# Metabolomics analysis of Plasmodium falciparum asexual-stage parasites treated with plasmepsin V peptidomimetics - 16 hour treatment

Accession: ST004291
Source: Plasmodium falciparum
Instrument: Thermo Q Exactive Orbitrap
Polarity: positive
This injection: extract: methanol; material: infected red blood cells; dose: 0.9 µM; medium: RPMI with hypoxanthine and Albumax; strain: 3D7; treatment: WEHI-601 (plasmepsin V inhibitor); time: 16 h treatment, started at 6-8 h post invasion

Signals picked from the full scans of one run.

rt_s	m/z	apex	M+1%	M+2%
607	152.032	2.4e5	-	-
607	212.132	9.3e4	-	-
608	131.053	2.1e5	-	-
608	250.118	1.1e5	-	-
608	709.903	1.1e5	-	-
608	400.244	1.0e5	-	-
608	667.912	9.4e4	-	-
608	300.204	9.0e4	-	-
608	357.283	7.9e4	-	-
608	477.332	5.1e4	-	-
608	230.247	5.0e4	-	-
608	590.855	4.0e4	-	-
609	212.074	1.2e5	-	-
609	229.182	9.8e4	-	-
609	417.940	8.8e4	-	-
609	85.028	8.0e4	-	-
609	724.961	4.9e4	-	-
609	600.962	4.3e4	-	-
609	145.105	7.1e4	-	-
609	195.996	6.7e4	-	-
610	104.070	1.4e5	-	-
610	331.756	1.1e5	-	-
610	793.885	9.2e4	-	-
610	494.998	8.2e4	-	-
610	261.133	6.0e4	-	-
610	413.789	4.3e4	-	-
610	190.082	4.2e4	-	-
611	177.091	4.2e4	-	-
612	247.092	1.9e5	-	-
612	245.186	1.2e5	-	-
613	440.250	2.4e5	-	-
613	656.168	1.3e5	-	-
613	85.028	1.2e5	-	-
613	618.997	8.7e4	-	-
613	464.334	8.7e4	-	-
614	745.218	1.9e5	66	-
614	236.072	1.4e5	-	-
614	195.122	1.1e5	-	-
615	192.138	1.7e5	-	-
615	100.112	1.5e5	-	-
616	239.004	2.5e5	-	-
616	221.093	1.6e5	-	-
616	199.217	1.1e5	-	-
616	814.685	4.6e4	-	-
617	618.181	2.8e5	-	-
617	390.130	1.8e5	-	-
617	292.096	1.8e5	-	-
618	216.058	1.8e5	-	-
618	535.016	1.3e5	-	-
619	747.269	1.9e5	-	-
620	85.028	1.8e5	-	-
620	702.979	1.6e5	-	-
620	114.091	1.4e5	-	-
620	248.149	7.1e4	-	-
621	88.075	1.5e5	-	-
622	473.016	1.7e5	-	-
622	204.046	7.2e4	-	-
623	195.102	2.6e5	-	-
623	235.080	2.5e5	-	-
623	684.580	1.9e5	-	-
623	264.086	1.8e5	-	-
623	411.016	1.7e5	-	-
624	227.677	2.2e5	-	-
624	261.041	1.7e5	-	-
625	372.197	2.1e5	-	-
626	622.531	2.9e5	-	-
626	234.133	2.6e5	-	-
626	240.134	2.3e5	-	-
626	298.154	1.4e5	-	-
627	302.114	3.2e5	-	-
627	186.112	2.5e5	-	-
627	629.727	2.5e5	-	-
628	285.166	2.9e5	-	-
628	804.232	1.3e5	-	-
629	607.243	2.3e5	-	-
629	305.051	1.9e5	-	-
629	340.237	1.4e5	-	-
629	119.300	1.1e5	-	-
630	113.107	1.6e5	-	-
630	481.200	1.5e5	-	-
631	510.178	2.8e5	-	-
631	451.034	2.7e5	-	-
631	585.141	2.4e5	-	-
631	649.114	2.3e5	-	-
631	749.274	2.1e5	-	-
631	243.104	1.2e5	-	-
631	473.178	1.1e5	-	-
631	856.832	1.0e5	-	-
631	565.131	9.6e4	-	-
632	131.118	1.2e5	-	-
632	380.137	7.8e4	-	-
633	221.095	1.1e5	-	-
634	299.137	1.3e5	-	-
635	710.273	2.7e5	-	-
635	391.283	2.5e5	-	-
635	452.191	2.4e5	-	-
635	697.537	2.1e5	-	-
635	618.996	9.6e4	-	-
636	252.144	1.6e5	-	-
636	711.113	1.4e5	-	-
637	411.015	2.1e5	-	-
637	291.069	1.5e5	-	-
637	279.098	1.4e5	-	-
637	535.016	1.3e5	-	-
637	100.112	1.2e5	-	-
638	236.072	1.6e5	-	-
638	131.118	1.0e5	-	-
638	464.334	4.9e4	-	-
639	352.253	1.3e5	-	-
639	451.007	9.1e4	-	-
640	702.980	1.3e5	-	-
640	148.060	1.2e5	-	-
640	625.922	8.7e4	-	-
640	130.050	8.5e4	-	-
641	667.913	7.3e4	-	-
642	112.087	5.9e4	-	-
642	842.342	5.5e4	-	-
643	676.207	2.3e5	-	-
643	104.070	1.4e5	-	-
643	349.766	1.2e5	-	-
643	373.233	1.2e5	-	-
643	130.159	1.1e5	-	-
643	462.349	9.7e4	-	-
643	813.681	8.8e4	31	-
643	684.379	7.8e4	-	-
643	190.107	6.2e4	-	-
643	130.966	6.1e4	-	-
643	186.123	6.1e4	-	-
644	614.180	1.6e5	53	-
644	137.046	1.1e5	-	-
644	400.243	9.5e4	-	-
644	215.094	7.4e4	-	-
644	417.419	6.3e4	-	-
644	342.264	5.7e4	-	-
644	470.399	5.3e4	-	-
645	177.091	6.4e4	-	-
646	140.068	7.3e4	-	-
646	709.384	5.2e4	-	-
646	199.217	5.1e4	-	-
647	118.101	2.1e5	-	-
647	216.058	1.6e5	-	-
647	212.129	1.3e5	-	-
647	132.119	1.1e5	-	-
647	698.393	1.0e5	-	-
647	132.082	8.5e4	-	-
647	119.083	8.5e4	-	-
647	87.100	8.0e4	-	-
647	740.384	7.4e4	-	-
647	132.112	7.3e4	-	-
647	118.122	6.5e4	-	-
647	869.903	6.3e4	-	-
647	782.373	6.0e4	-	-
647	138.055	5.8e4	-	-
647	625.401	5.7e4	-	-
647	572.419	5.2e4	-	-
647	276.155	4.2e4	-	-
647	498.402	4.2e4	-	-
648	747.270	1.9e5	42	-
648	387.994	9.0e4	-	-
648	437.417	8.0e4	-	-
648	656.168	8.0e4	-	-
648	595.978	7.5e4	-	-
648	427.986	7.3e4	-	-
648	212.936	7.3e4	-	-
648	118.079	6.1e4	-	-
648	690.947	5.4e4	-	-
648	322.022	5.0e4	-	-
648	908.347	4.9e4	-	-
648	682.519	4.8e4	-	-
649	212.087	1.8e5	-	-
649	118.095	1.8e5	-	-
649	118.078	1.3e5	-	-
649	118.098	8.8e4	-	-
649	282.030	8.1e4	-	-
649	227.114	7.4e4	-	-
649	212.122	6.2e4	-	-
649	493.958	6.2e4	-	-
649	667.393	5.6e4	-	-
649	213.178	5.3e4	-	-
650	100.112	1.3e5	-	-
650	146.980	1.1e5	-	-
650	919.338	5.7e4	-	-
650	866.355	4.8e4	-	-
651	656.404	1.0e5	-	-
651	343.189	9.1e4	-	-
651	785.921	7.2e4	-	-
651	302.565	6.2e4	-	-
651	835.355	6.1e4	-	-
651	176.066	5.7e4	-	-
651	449.994	5.5e4	-	-
651	732.940	5.2e4	-	-
651	599.922	4.8e4	-	-
651	187.058	4.8e4	-	-
652	212.061	1.2e5	-	-
652	132.086	9.6e4	-	-
652	340.190	8.5e4	-	-
652	793.364	6.1e4	-	-
652	134.106	4.9e4	-	-
652	774.931	4.4e4	-	-
652	344.030	4.4e4	-	-
